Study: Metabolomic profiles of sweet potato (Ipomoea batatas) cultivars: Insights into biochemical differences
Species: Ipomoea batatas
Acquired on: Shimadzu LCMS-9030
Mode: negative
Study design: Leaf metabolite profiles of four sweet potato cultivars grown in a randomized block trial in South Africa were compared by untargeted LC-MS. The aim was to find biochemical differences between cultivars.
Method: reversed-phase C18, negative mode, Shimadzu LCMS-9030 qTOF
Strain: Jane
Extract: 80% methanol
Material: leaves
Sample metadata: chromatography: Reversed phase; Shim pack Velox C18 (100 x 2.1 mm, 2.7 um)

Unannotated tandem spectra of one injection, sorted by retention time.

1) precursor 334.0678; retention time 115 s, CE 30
strong (>30%): 136.0405

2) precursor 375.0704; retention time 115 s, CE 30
strong (>30%): 201.0172

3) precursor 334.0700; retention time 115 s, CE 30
strong (>30%): 136.0403

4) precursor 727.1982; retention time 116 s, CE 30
strong (>30%): 217.0363 593.3262

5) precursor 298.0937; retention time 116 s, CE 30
strong (>30%): 215.9344 253.9581

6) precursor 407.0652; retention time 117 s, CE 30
strong (>30%): 241.0041

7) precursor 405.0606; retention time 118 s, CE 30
strong (>30%): 175.0227

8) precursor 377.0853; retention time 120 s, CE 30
strong (>30%): 179.0336 135.0464

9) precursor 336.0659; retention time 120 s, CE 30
strong (>30%): 136.0411

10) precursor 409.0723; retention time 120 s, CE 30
strong (>30%): 135.0448 179.0338

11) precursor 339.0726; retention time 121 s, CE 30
strong (>30%): 177.0186

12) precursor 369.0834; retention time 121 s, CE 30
strong (>30%): 207.0534

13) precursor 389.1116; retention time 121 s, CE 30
strong (>30%): 123.0087

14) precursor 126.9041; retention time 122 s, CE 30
strong (>30%): 126.9043

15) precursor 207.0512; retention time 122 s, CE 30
strong (>30%): 113.4986

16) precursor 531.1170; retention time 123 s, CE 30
strong (>30%): 191.0557 295.0579 339.0536

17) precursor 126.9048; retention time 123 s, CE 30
strong (>30%): 126.9059

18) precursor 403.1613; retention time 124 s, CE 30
strong (>30%): 110.3353

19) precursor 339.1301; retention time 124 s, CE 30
strong (>30%): 177.0189
medium (5-30%): 133.0305

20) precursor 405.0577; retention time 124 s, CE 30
strong (>30%): 175.0242

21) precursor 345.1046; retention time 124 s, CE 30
strong (>30%): 137.0439

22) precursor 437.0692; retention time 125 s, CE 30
strong (>30%): 391.0643 201.0168 179.0347

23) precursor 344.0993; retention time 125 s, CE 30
strong (>30%): 136.0396
medium (5-30%): 264.1018

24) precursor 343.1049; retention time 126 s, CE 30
strong (>30%): 181.0497

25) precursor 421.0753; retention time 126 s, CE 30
strong (>30%): 201.0161 179.0364
medium (5-30%): 173.0456 134.0368 375.0743

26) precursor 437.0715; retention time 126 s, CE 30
strong (>30%): 391.0639 201.0179
medium (5-30%): 135.0440 413.4030

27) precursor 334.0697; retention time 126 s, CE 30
strong (>30%): 136.0397

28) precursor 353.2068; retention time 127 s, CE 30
strong (>30%): 135.0446 191.0557 173.0451 179.0345
medium (5-30%): 111.0454 137.0236 134.0363 161.0232

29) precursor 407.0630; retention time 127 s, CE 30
strong (>30%): 241.0040
medium (5-30%): 177.0155

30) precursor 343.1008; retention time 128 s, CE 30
strong (>30%): 135.0423 313.4983

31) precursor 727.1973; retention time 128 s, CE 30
strong (>30%): 217.0337

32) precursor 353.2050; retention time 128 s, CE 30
strong (>30%): 135.0448 191.0559 173.0452 179.0348
medium (5-30%): 134.0368 155.0341
weak (<5%): 111.0446

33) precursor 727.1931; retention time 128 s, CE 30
strong (>30%): 175.0236 709.1823

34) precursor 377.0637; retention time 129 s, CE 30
strong (>30%): 135.0445 179.0349 177.0182
medium (5-30%): 203.4987

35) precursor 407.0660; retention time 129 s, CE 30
strong (>30%): 241.0023 177.0191

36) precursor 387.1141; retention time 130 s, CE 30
strong (>30%): 109.1582 135.0462
medium (5-30%): 202.2981

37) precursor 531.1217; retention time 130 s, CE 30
strong (>30%): 339.0535 191.0543 229.0127

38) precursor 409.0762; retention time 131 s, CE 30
strong (>30%): 135.0446

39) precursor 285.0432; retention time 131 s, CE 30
strong (>30%): 119.0502 120.9954

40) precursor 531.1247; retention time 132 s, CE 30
strong (>30%): 339.0521 191.0573 450.0246

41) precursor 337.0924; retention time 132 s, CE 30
strong (>30%): 119.0488

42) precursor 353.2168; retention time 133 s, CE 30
strong (>30%): 135.0447 191.0559 173.0451 179.0346
medium (5-30%): 134.0380 155.0340
weak (<5%): 111.0441 137.0241 161.0244

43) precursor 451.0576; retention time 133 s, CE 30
strong (>30%): 178.0568

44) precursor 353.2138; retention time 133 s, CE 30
strong (>30%): 135.0448 191.0559 173.0452 179.0349
medium (5-30%): 137.0246 161.0235 134.0369 127.0407 155.0346
weak (<5%): 111.0451

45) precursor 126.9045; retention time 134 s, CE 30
strong (>30%): 126.9039

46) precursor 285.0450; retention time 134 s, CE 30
strong (>30%): 119.0494 120.9965

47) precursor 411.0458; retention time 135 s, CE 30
strong (>30%): 201.0175 179.0348
medium (5-30%): 177.0370

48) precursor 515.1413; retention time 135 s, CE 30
strong (>30%): 173.0443 191.0551

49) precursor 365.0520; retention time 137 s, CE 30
strong (>30%): 302.4625

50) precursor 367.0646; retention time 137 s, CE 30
strong (>30%): 137.0240

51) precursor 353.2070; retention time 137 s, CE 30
strong (>30%): 135.0446 173.0450 191.0557 179.0346
medium (5-30%): 134.0367 111.0441 137.0233
weak (<5%): 161.0238

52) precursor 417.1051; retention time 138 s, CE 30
strong (>30%): 152.0107 417.1089 108.0196
medium (5-30%): 160.0914

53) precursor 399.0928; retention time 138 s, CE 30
strong (>30%): 135.0469

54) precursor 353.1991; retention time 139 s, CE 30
strong (>30%): 135.0447 191.0561 173.0455 179.0349
medium (5-30%): 137.0243 111.0447 134.0371

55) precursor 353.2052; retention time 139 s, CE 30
strong (>30%): 135.0449 191.0562 173.0452 179.0345
medium (5-30%): 137.0233 134.0372
weak (<5%): 155.0340 135.1042 111.0448

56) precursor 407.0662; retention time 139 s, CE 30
strong (>30%): 241.0030

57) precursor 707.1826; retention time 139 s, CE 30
strong (>30%): 353.0892 707.1794

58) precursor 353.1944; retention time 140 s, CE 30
strong (>30%): 135.0450 173.0448 191.0559 179.0345
medium (5-30%): 134.0371 111.0462
weak (<5%): 161.0248

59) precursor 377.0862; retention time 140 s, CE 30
strong (>30%): 135.0444

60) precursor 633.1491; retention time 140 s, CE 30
strong (>30%): 633.1473 241.0038
